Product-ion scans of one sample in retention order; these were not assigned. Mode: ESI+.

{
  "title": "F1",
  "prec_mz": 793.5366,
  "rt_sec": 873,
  "ions": [[210.1166, 0.151], [218.1189, 0.150], [230.1611, 0.116], [448.1079, 0.120], [496.8229, 0.123], [511.3491, 0.125], [543.3510, 0.123], [558.6783, 0.144], [585.8903, 0.120], [641.4435, 0.121], [709.5228, 0.118], [711.1406, 0.127], [736.9515, 0.178], [740.1553, 0.120], [740.8501, 0.188], [744.4750, 0.130], [745.5234, 0.118], [750.9879, 0.121], [753.4946, 0.192], [757.0826, 0.123], [766.0402, 0.129], [776.7525, 0.120], [786.5956, 0.118], [790.1293, 0.123], [791.7607, 0.127], [791.8039, 0.129], [791.8803, 0.118], [793.5308, 1.000]]
}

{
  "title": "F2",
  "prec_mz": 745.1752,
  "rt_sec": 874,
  "ions": [[157.1006, 0.032], [175.1357, 0.031], [351.2222, 0.042], [371.2362, 0.045], [389.2491, 0.036], [409.2670, 0.042], [438.2851, 0.054], [447.2892, 0.028], [448.2993, 0.028], [448.9636, 0.027], [467.8081, 0.037], [487.3274, 0.033], [497.3422, 0.053], [505.3428, 0.036], [525.8403, 0.033], [548.0047, 0.032], [554.3502, 0.034], [621.4130, 0.060], [679.4596, 0.043], [691.6708, 0.026], [699.9844, 0.027], [715.4620, 0.028], [725.8503, 0.049], [737.4913, 0.027], [742.4901, 0.046], [742.9912, 0.026], [743.4915, 0.061], [745.1765, 1.000]]
}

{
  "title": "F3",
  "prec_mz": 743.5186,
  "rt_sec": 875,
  "ions": [[186.1237, 0.424], [233.1750, 0.367], [273.1870, 0.648], [313.2005, 0.356], [380.2423, 0.727], [409.2591, 0.405], [438.2835, 0.595], [447.3001, 0.572], [454.2841, 0.337], [467.3013, 0.428], [496.3275, 0.428], [497.3231, 0.383], [503.3324, 0.352], [505.3322, 0.341], [525.3479, 0.420], [554.3568, 0.402], [554.8762, 0.557], [612.4011, 0.356], [622.4310, 0.356], [670.4445, 0.364], [699.9694, 0.595], [737.5049, 0.526], [740.1732, 0.417], [740.2104, 0.436], [740.5037, 0.572], [740.8248, 1.000], [741.1694, 0.526]]
}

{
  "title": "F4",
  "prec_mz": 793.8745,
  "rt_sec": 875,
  "ions": [[165.0941, 0.099], [175.1474, 0.091], [354.8801, 0.089], [365.2195, 0.098], [447.2856, 0.116], [466.7892, 0.110], [471.5612, 0.110], [505.3177, 0.093], [552.6875, 0.099], [554.3497, 0.105], [575.4024, 0.089], [577.3901, 0.105], [583.9025, 0.102], [627.4033, 0.091], [656.9041, 0.093], [686.4518, 0.112], [710.7586, 0.092], [728.4347, 0.146], [740.4992, 0.116], [745.1866, 0.165], [750.5039, 0.137], [754.5166, 0.099], [758.9183, 0.106], [789.2622, 0.096], [791.2706, 0.161], [791.5266, 0.155], [792.2246, 0.141], [793.8727, 1.000]]
}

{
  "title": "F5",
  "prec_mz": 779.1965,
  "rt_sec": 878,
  "ions": [[219.1547, 0.107], [255.1337, 0.118], [273.1867, 0.114], [380.2280, 0.113], [387.7296, 0.111], [467.3052, 0.113], [495.3291, 0.110], [525.8334, 0.121], [548.3447, 0.129], [621.4166, 0.144], [637.0457, 0.110], [720.8102, 0.113], [725.4890, 0.411], [725.8127, 0.158], [725.9658, 0.110], [726.1663, 0.163], [726.4945, 0.113], [736.7192, 0.122], [739.4875, 0.110], [740.5107, 0.124], [744.2469, 0.140], [748.4987, 0.124], [760.1906, 0.140], [775.8486, 0.118], [776.4896, 0.188], [776.7177, 0.122], [776.7747, 0.132], [779.1996, 1.000]]
}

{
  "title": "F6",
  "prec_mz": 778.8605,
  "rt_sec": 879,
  "ions": [[117.9558, 0.234], [156.0722, 0.221], [306.2106, 0.249], [313.1978, 0.335], [337.2074, 0.218], [482.9086, 0.221], [496.8320, 0.227], [525.8491, 0.293], [546.3614, 0.243], [583.9026, 0.218], [597.3922, 0.218], [598.3898, 0.275], [642.1597, 0.224], [644.1129, 0.234], [685.9462, 0.221], [721.1320, 0.454], [725.4920, 0.650], [725.8222, 0.366], [726.4789, 0.256], [726.8315, 0.262], [731.4944, 0.234], [739.7368, 0.230], [748.4827, 0.240], [775.2894, 0.240], [776.2347, 0.416], [776.9282, 0.309], [777.0869, 0.240], [778.8624, 1.000]]
}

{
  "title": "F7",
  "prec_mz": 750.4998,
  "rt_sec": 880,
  "ions": [[175.1500, 0.634], [186.1263, 0.377], [203.0912, 0.421], [351.2155, 0.410], [379.1873, 0.443], [418.2476, 0.383], [452.3181, 0.421], [467.3068, 0.388], [473.8070, 0.426], [584.8889, 0.454], [611.3851, 0.410], [638.7297, 0.388], [668.4106, 0.377], [696.4369, 0.443], [696.8023, 0.421], [708.2407, 0.394], [710.0002, 0.377], [710.7114, 0.399], [710.9745, 0.596], [721.4848, 0.470], [725.8247, 0.831], [726.1648, 0.514], [729.7998, 0.459], [742.8959, 0.388], [745.0509, 0.383], [746.5363, 0.383], [747.5008, 1.000], [747.9875, 0.404]]
}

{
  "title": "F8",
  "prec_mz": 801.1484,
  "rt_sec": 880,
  "ions": [[432.5070, 0.084], [438.2873, 0.119], [465.5302, 0.080], [490.6630, 0.081], [555.8597, 0.081], [559.8505, 0.095], [733.0720, 0.088], [737.4813, 0.083], [741.8384, 0.090], [744.4894, 0.112], [744.7321, 0.117], [744.8413, 0.570], [745.1761, 1.000], [745.5148, 0.381], [745.7628, 0.124], [745.8543, 0.240], [746.0007, 0.080], [746.1728, 0.160], [746.5051, 0.084], [757.9647, 0.090], [758.0051, 0.117], [758.2715, 0.125], [772.8694, 0.108], [774.3141, 0.094], [779.2897, 0.091], [798.0364, 0.086], [799.2099, 0.162], [799.5453, 0.123]]
}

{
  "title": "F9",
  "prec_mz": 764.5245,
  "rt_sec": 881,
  "ions": [[117.0908, 0.094], [137.1144, 0.103], [186.1236, 0.154], [195.1481, 0.099], [224.1682, 0.094], [284.8011, 0.093], [351.2231, 0.106], [460.2766, 0.093], [467.3043, 0.100], [483.6525, 0.093], [505.3332, 0.204], [567.0596, 0.111], [586.8786, 0.120], [612.9265, 0.097], [627.3419, 0.123], [640.4463, 0.094], [644.2242, 0.099], [668.7865, 0.099], [706.4572, 0.132], [712.0913, 0.104], [745.1700, 0.146], [745.5028, 0.097], [745.5421, 0.137], [745.8674, 0.218], [760.8394, 0.152], [761.9965, 0.096], [762.8603, 0.139], [764.5264, 1.000]]
}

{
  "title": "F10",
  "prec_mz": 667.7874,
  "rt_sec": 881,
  "ions": [[100.0717, 0.135], [180.0834, 0.194], [190.9384, 0.142], [200.8653, 0.158], [215.1371, 0.163], [215.1692, 0.132], [230.9772, 0.196], [252.2366, 0.147], [254.9749, 0.137], [266.2936, 0.170], [337.3062, 0.135], [337.7047, 0.189], [351.2194, 0.144], [380.2514, 0.158], [390.2145, 0.182], [449.9595, 0.151], [476.2883, 0.142], [480.8205, 0.177], [532.2148, 0.142], [584.3790, 0.142], [601.7978, 0.140], [622.0275, 0.180], [652.9470, 0.154], [658.4304, 0.135], [665.4346, 0.154], [665.8817, 0.180], [666.2172, 0.158], [667.7837, 1.000]]
}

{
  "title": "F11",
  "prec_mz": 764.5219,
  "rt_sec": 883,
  "ions": [[133.0934, 0.050], [186.1317, 0.052], [215.1575, 0.057], [313.1978, 0.062], [380.2498, 0.084], [419.2602, 0.051], [431.2867, 0.064], [458.3273, 0.080], [540.8490, 0.077], [546.3848, 0.053], [554.3823, 0.089], [592.3781, 0.047], [619.3782, 0.055], [654.9164, 0.047], [706.8130, 0.081], [729.2893, 0.050], [733.4998, 0.060], [744.8450, 0.114], [745.1721, 0.154], [745.5242, 0.074], [747.4705, 0.057], [751.3659, 0.052], [761.7392, 0.077], [762.0198, 0.103], [762.4261, 0.055], [762.5054, 0.050], [762.6818, 0.050], [764.5250, 1.000]]
}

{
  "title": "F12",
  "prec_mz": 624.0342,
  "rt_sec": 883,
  "ions": [[393.9700, 0.042], [475.9898, 0.036], [477.9883, 0.069], [540.0078, 0.140], [558.0149, 0.044], [622.0284, 1.000], [624.0273, 0.032]]
}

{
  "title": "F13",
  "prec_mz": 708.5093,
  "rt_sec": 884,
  "ions": [[175.1264, 0.032], [307.1063, 0.036], [383.1464, 0.053], [439.2013, 0.123], [440.2055, 0.048], [441.2085, 0.062], [467.2926, 0.033], [495.2648, 0.833], [496.2690, 0.312], [497.2651, 0.114], [551.3262, 0.806], [552.3268, 0.458], [553.3337, 0.067], [607.3898, 1.000], [608.3930, 0.366], [609.3954, 0.087], [663.4500, 0.628], [664.4504, 0.277], [665.4559, 0.121], [686.0455, 0.048], [700.4660, 0.048], [705.8595, 0.036], [706.1499, 0.136], [706.4800, 0.177], [706.6204, 0.040], [706.8171, 0.159], [706.9945, 0.034], [708.4998, 0.051]]
}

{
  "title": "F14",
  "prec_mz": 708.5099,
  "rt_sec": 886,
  "ions": [[315.9972, 0.059], [371.7602, 0.060], [380.7470, 0.107], [384.1403, 0.076], [438.3101, 0.059], [439.1993, 0.187], [453.3009, 0.062], [467.3013, 0.061], [495.2660, 0.663], [496.2733, 0.376], [506.3170, 0.061], [551.3238, 1.000], [552.3305, 0.249], [553.3286, 0.067], [607.3900, 0.881], [608.3925, 0.463], [656.6342, 0.070], [663.4510, 0.606], [664.4519, 0.333], [665.4608, 0.116], [687.1303, 0.071], [689.7047, 0.064], [701.7836, 0.060], [705.0984, 0.061], [706.1467, 0.318], [706.4818, 0.357], [706.8135, 0.210], [706.9810, 0.090]]
}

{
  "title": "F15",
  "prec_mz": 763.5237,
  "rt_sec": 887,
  "ions": [[117.0907, 1.000], [157.1020, 0.558], [157.1212, 0.495], [186.1248, 0.500], [380.2442, 0.505], [409.7658, 0.537], [438.2870, 0.595], [438.7882, 0.452], [447.2824, 0.442], [496.8187, 0.610], [525.3531, 0.474], [554.8723, 0.537], [583.3907, 0.805], [612.4017, 0.431], [706.4751, 0.421], [706.8152, 0.631], [720.1707, 0.542], [720.5058, 0.500], [735.7964, 0.489], [737.5121, 0.484], [738.4941, 0.447], [739.4774, 0.416], [751.1094, 0.426], [758.3487, 0.410], [760.1808, 0.568], [760.8005, 0.416], [761.4930, 0.521], [762.0081, 0.663]]
}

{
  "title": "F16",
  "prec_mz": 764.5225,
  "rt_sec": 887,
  "ions": [[117.0937, 0.037], [157.1058, 0.041], [351.2226, 0.032], [380.2515, 0.034], [409.2674, 0.028], [409.7650, 0.032], [438.2863, 0.060], [438.7933, 0.033], [447.2944, 0.028], [467.2979, 0.047], [468.3233, 0.032], [496.3298, 0.031], [496.8260, 0.031], [525.3553, 0.049], [525.8506, 0.036], [553.3710, 0.029], [583.8642, 0.032], [621.4229, 0.028], [693.4569, 0.034], [706.5028, 0.046], [725.7302, 0.033], [745.1778, 0.038], [745.5119, 0.046], [761.7631, 0.062], [762.2369, 0.033], [762.2740, 0.052], [762.5027, 0.052], [764.5233, 1.000]]
}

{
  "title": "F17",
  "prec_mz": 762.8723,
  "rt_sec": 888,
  "ions": [[117.0922, 0.649], [313.1928, 0.538], [380.2318, 0.719], [389.2555, 0.591], [408.2627, 0.614], [438.2790, 0.719], [447.2937, 0.526], [466.7936, 0.497], [467.2994, 0.678], [496.3311, 0.667], [496.8229, 0.532], [525.3395, 0.760], [525.8521, 0.509], [554.3672, 0.725], [574.8895, 0.479], [611.3922, 0.696], [680.4669, 0.532], [706.1482, 1.000], [737.5107, 0.532], [744.8570, 0.579], [745.1852, 0.521], [758.5237, 0.637], [758.9925, 0.509], [759.5140, 0.526], [759.8531, 0.713], [760.2090, 0.982], [760.5097, 0.719], [760.7507, 0.515]]
}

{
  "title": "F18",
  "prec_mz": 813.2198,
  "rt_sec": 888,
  "ions": [[175.1263, 0.116], [250.2366, 0.141], [251.1662, 0.118], [269.9499, 0.116], [496.3264, 0.141], [546.8314, 0.118], [591.3999, 0.127], [625.3958, 0.121], [630.4226, 0.116], [729.4827, 0.154], [754.8326, 0.118], [755.8556, 0.116], [756.1522, 0.121], [759.5238, 0.188], [759.7996, 0.123], [759.8539, 0.121], [760.8450, 0.118], [764.0643, 0.118], [764.8393, 0.198], [777.9458, 0.120], [782.2371, 0.147], [783.1112, 0.145], [783.3281, 0.138], [797.1470, 0.116], [800.1279, 0.152], [800.9218, 0.120], [811.5811, 0.216], [813.2194, 1.000]]
}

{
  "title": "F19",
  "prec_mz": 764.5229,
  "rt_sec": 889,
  "ions": [[117.0900, 0.034], [175.1299, 0.029], [185.1177, 0.042], [186.1228, 0.029], [233.1830, 0.026], [352.2309, 0.038], [438.7988, 0.033], [439.2758, 0.035], [447.2875, 0.036], [466.3021, 0.035], [467.3137, 0.050], [467.8060, 0.033], [493.6743, 0.030], [496.3296, 0.061], [525.3442, 0.073], [554.8597, 0.032], [583.8964, 0.027], [612.3907, 0.028], [612.4241, 0.029], [621.4120, 0.042], [641.9316, 0.033], [716.2451, 0.027], [729.8807, 0.027], [745.5150, 0.036], [761.7635, 0.041], [761.8517, 0.032], [762.5197, 0.032], [764.5217, 1.000]]
}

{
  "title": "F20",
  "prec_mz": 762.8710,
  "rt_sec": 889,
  "ions": [[117.0921, 0.432], [137.1091, 0.360], [157.1252, 0.593], [186.1252, 0.475], [233.1662, 0.356], [255.1518, 0.432], [267.1797, 0.466], [302.2015, 0.365], [381.2380, 0.441], [389.2524, 0.365], [409.2636, 0.369], [447.2856, 0.365], [496.3318, 0.542], [505.3344, 0.394], [525.3562, 0.475], [554.3721, 0.542], [584.9084, 0.407], [601.0364, 0.347], [679.4505, 0.381], [706.8218, 0.517], [721.4904, 0.360], [747.2546, 0.458], [759.5198, 0.665], [759.8557, 1.000], [760.1947, 0.661], [761.1916, 0.428]]
}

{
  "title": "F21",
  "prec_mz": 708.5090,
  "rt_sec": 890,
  "ions": [[179.1179, 0.102], [380.7509, 0.102], [425.2122, 0.103], [439.1946, 0.133], [475.4983, 0.102], [495.2629, 0.632], [498.6661, 0.126], [536.1432, 0.106], [551.3259, 1.000], [552.3297, 0.270], [552.6833, 0.100], [607.3913, 0.424], [608.3936, 0.235], [629.4240, 0.126], [654.0970, 0.100], [663.4515, 0.425], [663.9780, 0.103], [664.4583, 0.167], [665.4664, 0.167], [688.7225, 0.109], [692.7133, 0.099], [706.1595, 0.171], [706.2244, 0.109], [706.4825, 0.533], [706.7245, 0.186], [706.8151, 0.415], [706.8776, 0.158], [706.9771, 0.105]]
}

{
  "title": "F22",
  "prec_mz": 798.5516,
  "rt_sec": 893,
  "ions": [[115.0794, 0.259], [351.2267, 0.232], [421.2568, 0.163], [447.2869, 0.165], [487.3095, 0.154], [496.3353, 0.213], [518.3316, 0.163], [585.3993, 0.165], [586.0495, 0.158], [613.9122, 0.156], [614.3364, 0.179], [662.4554, 0.181], [725.7302, 0.248], [736.4981, 0.264], [740.8283, 0.154], [744.8428, 0.220], [745.1633, 0.293], [745.8063, 0.165], [746.5402, 0.174], [750.7314, 0.156], [753.2109, 0.163], [753.4839, 0.163], [768.1517, 0.170], [779.5565, 0.209], [783.1447, 0.161], [794.7551, 0.181], [795.0244, 0.165], [798.5449, 1.000]]
}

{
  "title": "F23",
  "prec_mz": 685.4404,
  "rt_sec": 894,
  "ions": [[173.1016, 0.208], [233.1752, 0.252], [291.0653, 0.186], [313.1977, 0.310], [386.7702, 0.178], [388.7689, 0.216], [397.2990, 0.184], [415.9308, 0.203], [475.2982, 0.178], [495.3026, 0.192], [496.8274, 0.304], [511.8217, 0.186], [523.0078, 0.211], [523.3310, 0.249], [526.8700, 0.203], [533.0183, 0.200], [543.0170, 0.178], [543.1051, 0.219], [567.3531, 0.175], [582.3550, 0.173], [611.9137, 0.186], [627.9464, 0.192], [642.3007, 0.192], [662.2810, 0.195], [682.1203, 0.258], [682.4550, 0.304], [682.5102, 0.277], [685.4349, 1.000]]
}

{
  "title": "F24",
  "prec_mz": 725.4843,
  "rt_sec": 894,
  "ions": [[157.1032, 0.223], [173.1016, 0.191], [188.1054, 0.211], [224.1383, 0.214], [225.7920, 0.188], [323.2803, 0.205], [380.2420, 0.191], [400.2399, 0.199], [409.7560, 0.193], [428.5218, 0.193], [453.3132, 0.193], [539.1376, 0.191], [547.6832, 0.202], [553.7173, 0.199], [602.0513, 0.243], [606.7141, 0.193], [656.0830, 0.211], [667.7520, 0.191], [673.4524, 0.202], [677.4340, 0.199], [685.4313, 1.000], [686.4237, 0.340], [698.4589, 0.191], [706.1447, 0.196], [721.6953, 0.191], [721.8050, 0.202], [722.4758, 0.193], [725.4894, 0.780]]
}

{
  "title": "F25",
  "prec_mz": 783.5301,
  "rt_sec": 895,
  "ions": [[108.0860, 0.170], [379.2104, 0.177], [381.2206, 0.175], [387.2243, 0.172], [409.7681, 0.163], [435.2592, 0.167], [438.2789, 0.175], [438.7662, 0.163], [467.7983, 0.170], [496.3162, 0.163], [571.7275, 0.177], [612.4145, 0.195], [641.4133, 0.276], [671.9448, 0.165], [707.8115, 0.167], [726.1566, 0.197], [726.4790, 0.175], [755.8073, 0.222], [764.1848, 0.451], [764.4382, 0.170], [764.5283, 0.547], [764.8377, 0.305], [765.1937, 0.219], [765.2057, 0.175], [779.3416, 0.180], [780.1888, 0.231], [781.9084, 0.165], [783.5351, 1.000]]
}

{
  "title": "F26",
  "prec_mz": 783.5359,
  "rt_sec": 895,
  "ions": [[157.0975, 0.103], [166.0886, 0.128], [186.1234, 0.109], [299.7257, 0.108], [325.6642, 0.117], [436.8009, 0.138], [438.2878, 0.145], [438.7872, 0.150], [447.2852, 0.142], [496.3217, 0.128], [504.3212, 0.102], [585.3796, 0.120], [697.8237, 0.108], [706.3455, 0.108], [725.8391, 0.153], [726.1558, 0.173], [737.4898, 0.131], [745.9036, 0.106], [748.7001, 0.102], [753.4973, 0.108], [765.1645, 0.103], [779.2823, 0.117], [779.5393, 0.147], [779.9616, 0.144], [780.1981, 0.117], [780.2785, 0.103], [781.9527, 0.105], [783.5292, 1.000]]
}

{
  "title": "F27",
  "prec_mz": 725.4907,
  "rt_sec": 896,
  "ions": [[117.9644, 0.202], [157.1007, 0.196], [179.1097, 0.185], [342.7298, 0.230], [351.2041, 0.177], [360.2062, 0.213], [398.2555, 0.235], [430.2814, 0.188], [492.2996, 0.210], [505.3391, 0.260], [558.3443, 0.177], [573.8469, 0.216], [605.3127, 0.204], [607.6898, 0.204], [641.9525, 0.179], [685.4309, 0.434], [685.9615, 0.207], [686.4499, 0.428], [690.0437, 0.202], [702.4684, 0.227], [706.1536, 0.221], [707.8007, 0.185], [721.4919, 0.190], [722.4982, 0.179], [723.4476, 0.331], [725.4910, 1.000]]
}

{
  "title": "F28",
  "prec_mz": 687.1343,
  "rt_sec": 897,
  "ions": [[206.1401, 0.141], [344.7040, 0.127], [351.2246, 0.143], [395.9080, 0.131], [400.2639, 0.129], [449.9341, 0.153], [453.7965, 0.157], [467.0129, 0.125], [467.2968, 0.131], [505.3410, 0.122], [519.3369, 0.125], [580.7234, 0.145], [585.0477, 0.155], [585.9049, 0.141], [590.7322, 0.120], [604.3978, 0.159], [629.0692, 0.125], [629.4186, 0.143], [667.0684, 0.139], [667.4405, 0.161], [679.4709, 0.251], [680.8472, 0.125], [683.4335, 0.122], [684.2429, 0.127], [684.5969, 0.120], [684.7089, 0.145], [685.4375, 0.447], [687.1389, 1.000]]
}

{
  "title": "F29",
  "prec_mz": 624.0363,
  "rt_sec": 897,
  "ions": [[393.9669, 0.048], [455.9903, 0.035], [475.9958, 0.030], [477.9867, 0.072], [540.0080, 0.154], [558.0139, 0.039], [622.0282, 1.000]]
}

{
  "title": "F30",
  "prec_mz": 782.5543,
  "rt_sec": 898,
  "ions": [[244.1725, 0.527], [247.8277, 0.582], [322.2029, 0.566], [379.7456, 0.542], [380.2503, 0.535], [389.2478, 0.644], [438.2784, 0.582], [500.5742, 0.589], [525.3471, 0.884], [563.3762, 0.814], [585.4136, 0.527], [612.9313, 0.527], [621.4042, 0.644], [676.4252, 0.651], [726.8404, 0.558], [734.2583, 0.527], [753.5112, 0.542], [764.5133, 1.000], [768.1130, 0.651], [779.0119, 0.597], [779.3298, 0.612], [779.6064, 0.574], [780.0353, 0.542], [780.1733, 0.574], [780.3456, 0.550], [782.5552, 0.775]]
}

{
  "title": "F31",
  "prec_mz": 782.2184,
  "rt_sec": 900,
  "ions": [[372.8969, 0.366], [389.2464, 0.780], [409.2605, 0.351], [419.6817, 0.361], [438.2856, 0.576], [447.2689, 0.390], [467.3097, 0.537], [470.2789, 0.356], [496.3292, 0.542], [553.3806, 0.390], [554.8731, 0.542], [583.4011, 0.410], [601.9249, 0.493], [661.0836, 0.405], [679.4460, 0.415], [686.9634, 0.429], [722.1107, 0.390], [725.4871, 0.361], [737.4880, 0.395], [740.2312, 0.439], [744.6982, 0.356], [770.6583, 0.366], [778.8392, 0.429], [779.1885, 0.546], [779.5397, 1.000], [780.0086, 0.366], [780.2960, 0.566], [780.5414, 0.473]]
}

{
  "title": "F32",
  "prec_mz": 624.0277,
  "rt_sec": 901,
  "ions": [[331.9555, 0.048], [351.9576, 0.037], [393.9691, 0.044], [415.9751, 0.030], [455.9882, 0.049], [477.9868, 0.066], [540.0083, 0.152], [558.0161, 0.067], [622.0280, 1.000], [624.0284, 0.053]]
}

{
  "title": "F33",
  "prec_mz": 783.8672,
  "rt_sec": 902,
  "ions": [[228.8135, 0.030], [233.1765, 0.038], [313.2083, 0.035], [396.7636, 0.030], [409.7681, 0.035], [429.2790, 0.037], [438.2903, 0.055], [438.7814, 0.050], [495.3147, 0.032], [496.3440, 0.047], [499.9864, 0.031], [525.8420, 0.031], [554.3669, 0.033], [554.8761, 0.035], [562.7029, 0.030], [563.3706, 0.032], [592.0920, 0.034], [603.4100, 0.031], [622.4128, 0.031], [679.4625, 0.031], [719.8391, 0.031], [739.9957, 0.052], [756.6938, 0.030], [758.4683, 0.033], [766.9880, 0.035], [780.2826, 0.037], [782.1113, 0.031], [783.8690, 1.000]]
}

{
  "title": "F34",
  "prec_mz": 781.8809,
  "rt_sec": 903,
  "ions": [[117.0938, 0.668], [233.1805, 0.749], [248.1661, 0.385], [380.2516, 0.792], [383.2400, 0.422], [409.7721, 0.545], [467.3110, 0.460], [496.3302, 0.455], [497.3248, 0.583], [574.3898, 0.449], [583.4601, 0.390], [583.8928, 0.476], [583.9249, 0.438], [679.4499, 0.529], [699.9812, 0.444], [722.5060, 0.412], [726.4800, 0.385], [726.8402, 0.374], [739.2332, 0.604], [747.5190, 0.396], [748.8745, 0.465], [765.5103, 0.588], [770.5085, 0.428], [777.8622, 0.380], [778.1602, 0.519], [778.8766, 0.433], [779.1841, 0.524], [779.5141, 1.000]]
}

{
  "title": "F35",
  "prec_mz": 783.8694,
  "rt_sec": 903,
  "ions": [[247.1578, 0.033], [291.1639, 0.031], [373.8851, 0.033], [389.2462, 0.046], [409.7788, 0.057], [438.2808, 0.042], [439.2929, 0.046], [447.2817, 0.038], [457.9482, 0.031], [467.3009, 0.044], [467.8028, 0.043], [490.0065, 0.033], [525.3573, 0.036], [546.6966, 0.033], [555.3800, 0.035], [563.3737, 0.036], [617.1168, 0.036], [661.4417, 0.031], [663.8239, 0.032], [693.4623, 0.031], [738.4997, 0.066], [740.0060, 0.053], [750.6897, 0.031], [764.5251, 0.047], [780.7629, 0.035], [783.8699, 1.000]]
}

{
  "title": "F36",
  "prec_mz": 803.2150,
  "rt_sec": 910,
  "ions": [[273.1896, 0.063], [331.7228, 0.059], [366.7162, 0.065], [380.2659, 0.067], [395.2553, 0.072], [430.2297, 0.062], [432.7639, 0.059], [447.3005, 0.060], [467.3164, 0.070], [482.3189, 0.073], [554.3669, 0.065], [681.2172, 0.065], [745.1686, 0.119], [745.5119, 0.071], [761.5020, 0.062], [764.0143, 0.074], [765.5422, 0.078], [765.7164, 0.060], [773.5067, 0.074], [783.5338, 0.115], [783.8704, 0.135], [791.2593, 0.060], [798.0472, 0.064], [799.3239, 0.062], [800.7340, 0.071], [801.0477, 0.071], [801.2832, 0.073], [803.2140, 1.000]]
}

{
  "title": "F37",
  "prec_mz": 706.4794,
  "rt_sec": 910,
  "ions": [[225.0842, 0.342], [383.1627, 0.302], [429.3030, 0.283], [456.7909, 0.420], [465.9947, 0.302], [495.2590, 0.561], [496.8281, 0.293], [551.3409, 0.663], [555.3631, 0.322], [561.3448, 0.386], [563.3790, 0.322], [570.3682, 0.298], [596.0705, 0.293], [607.3930, 0.415], [608.4512, 0.308], [611.2382, 0.317], [655.4418, 0.327], [665.6512, 0.283], [689.0101, 0.327], [692.4812, 0.298], [699.6083, 0.468], [702.9665, 0.405], [703.6860, 0.283], [703.7266, 0.527], [703.9670, 0.298], [706.4867, 1.000]]
}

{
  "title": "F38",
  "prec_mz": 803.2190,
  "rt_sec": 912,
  "ions": [[144.0819, 0.075], [230.0377, 0.074], [240.8751, 0.075], [321.1873, 0.069], [372.2210, 0.071], [438.2924, 0.069], [438.7819, 0.068], [455.8003, 0.073], [475.7806, 0.074], [524.8444, 0.073], [526.3364, 0.085], [541.3402, 0.074], [644.4218, 0.098], [663.4608, 0.070], [669.9404, 0.078], [744.8562, 0.107], [746.2093, 0.078], [765.2808, 0.078], [769.1346, 0.071], [776.5318, 0.093], [777.6747, 0.069], [787.5179, 0.096], [797.7829, 0.079], [798.5435, 0.136], [799.7776, 0.103], [800.7773, 0.080], [801.0496, 0.068], [803.2163, 1.000]]
}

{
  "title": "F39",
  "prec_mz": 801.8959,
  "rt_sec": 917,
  "ions": [[175.1343, 1.000], [244.1663, 0.259], [247.8152, 0.270], [261.1226, 0.303], [274.6956, 0.251], [305.8799, 0.292], [329.2117, 0.255], [347.1953, 0.247], [380.2430, 0.375], [380.7469, 0.255], [426.9209, 0.247], [438.7875, 0.375], [466.8022, 0.285], [467.2924, 0.281], [522.0936, 0.288], [538.0109, 0.356], [543.0034, 0.262], [543.8848, 0.270], [552.6830, 0.259], [554.3719, 0.341], [670.4492, 0.251], [699.4128, 0.277], [746.7524, 0.288], [760.5532, 0.281], [784.2869, 0.288], [793.0112, 0.300], [796.5410, 0.397], [799.0627, 0.288]]
}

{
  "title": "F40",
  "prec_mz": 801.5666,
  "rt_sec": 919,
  "ions": [[215.1469, 0.712], [291.2146, 0.661], [321.2046, 0.500], [380.3312, 0.500], [389.2541, 0.848], [408.9828, 0.534], [409.2726, 1.000], [441.9278, 0.576], [474.6736, 0.500], [541.3533, 0.508], [554.3711, 0.915], [591.8982, 0.610], [608.9317, 0.559], [612.3891, 0.508], [642.4153, 0.737], [650.0865, 0.534], [716.9637, 0.712], [724.2508, 0.678], [734.3442, 0.568], [746.1211, 0.661], [766.0897, 0.525], [766.1338, 0.585], [770.5084, 0.610], [778.0842, 0.491], [788.2597, 0.525], [789.7131, 0.534], [795.5314, 0.500], [798.9543, 0.746]]
}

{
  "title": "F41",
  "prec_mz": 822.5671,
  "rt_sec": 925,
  "ions": [[157.1008, 0.128], [253.8226, 0.173], [438.3041, 0.183], [467.3228, 0.156], [468.2913, 0.133], [554.3641, 0.171], [576.8644, 0.135], [610.7507, 0.149], [683.4572, 0.135], [710.2709, 0.152], [744.8610, 0.130], [764.4998, 0.168], [779.7567, 0.143], [783.0278, 0.130], [786.6961, 0.135], [790.7208, 0.139], [791.5212, 0.135], [802.2687, 0.130], [803.8760, 0.143], [805.0615, 0.149], [808.5267, 0.143], [815.6216, 0.137], [819.7819, 0.189], [820.3109, 0.160], [820.6841, 0.141], [820.7894, 0.154], [820.9503, 0.135], [822.5618, 1.000]]
}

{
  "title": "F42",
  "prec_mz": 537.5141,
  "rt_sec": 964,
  "ions": [[134.0205, 0.083], [136.1137, 0.092], [162.0460, 0.115], [177.0572, 0.099], [183.1196, 0.085], [184.9119, 0.083], [187.1200, 0.152], [188.1576, 0.109], [198.9644, 0.085], [237.0849, 0.090], [269.0029, 0.092], [278.1106, 0.085], [282.2815, 0.113], [340.2894, 0.206], [342.2837, 0.125], [343.2209, 0.081], [350.9887, 0.086], [354.2977, 0.159], [355.3099, 0.141], [369.3224, 0.159], [382.3375, 0.093], [422.1363, 0.095], [442.1507, 0.086], [447.2078, 0.104], [476.9843, 0.106], [492.9634, 0.095], [509.2507, 0.090], [537.5130, 1.000]]
}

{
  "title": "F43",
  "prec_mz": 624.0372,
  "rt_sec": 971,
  "ions": [[477.9900, 0.060], [540.0048, 0.133], [558.0157, 0.050], [622.0283, 1.000], [624.0396, 0.040]]
}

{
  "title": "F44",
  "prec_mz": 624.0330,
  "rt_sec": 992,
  "ions": [[477.9886, 0.053], [540.0050, 0.146], [558.0148, 0.044], [622.0284, 1.000], [624.0330, 0.036]]
}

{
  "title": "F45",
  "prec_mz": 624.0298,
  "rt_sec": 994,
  "ions": [[477.9879, 0.052], [540.0048, 0.115], [558.0153, 0.045], [622.0286, 1.000]]
}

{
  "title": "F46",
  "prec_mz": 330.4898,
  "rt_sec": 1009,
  "ions": [[143.8568, 0.150], [149.0056, 0.116], [150.9969, 0.103], [156.8689, 0.110], [159.1248, 0.114], [163.8871, 0.105], [172.8612, 0.579], [175.9141, 0.186], [180.8875, 0.136], [185.8868, 0.110], [190.8705, 0.564], [193.0086, 0.117], [200.8657, 0.333], [201.8668, 0.157], [202.8702, 0.416], [204.8798, 0.109], [208.8806, 1.000], [211.1095, 0.103], [218.8689, 0.172], [226.8931, 0.221], [228.8698, 0.172], [236.8706, 0.121], [238.8920, 0.119], [246.8633, 0.303], [247.8661, 0.114], [254.8660, 0.152], [264.8699, 0.188], [314.2401, 0.114]]
}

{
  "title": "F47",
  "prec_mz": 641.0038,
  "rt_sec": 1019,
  "ions": [[152.0576, 0.192], [309.9438, 0.172], [327.1878, 0.205], [336.8482, 0.192], [337.1880, 0.172], [369.0813, 0.169], [374.9389, 0.198], [376.0187, 0.188], [380.9009, 0.201], [391.9448, 0.250], [405.3352, 0.175], [413.3844, 0.185], [418.4456, 0.175], [429.9719, 0.208], [455.9683, 0.175], [458.6751, 0.169], [489.8905, 0.188], [491.0008, 0.169], [502.4979, 0.179], [506.8212, 0.211], [516.6808, 0.211], [520.9283, 0.182], [553.1958, 0.172], [559.2130, 0.169], [582.0092, 0.179], [588.8500, 0.214], [602.0227, 1.000], [622.0250, 0.354]]
}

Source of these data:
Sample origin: Homo sapiens
Acquired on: maXis
Sample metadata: method: aqueous extract, maXis; material: gastrointestinal mucosal biopsy or stool
Project: Human dataset
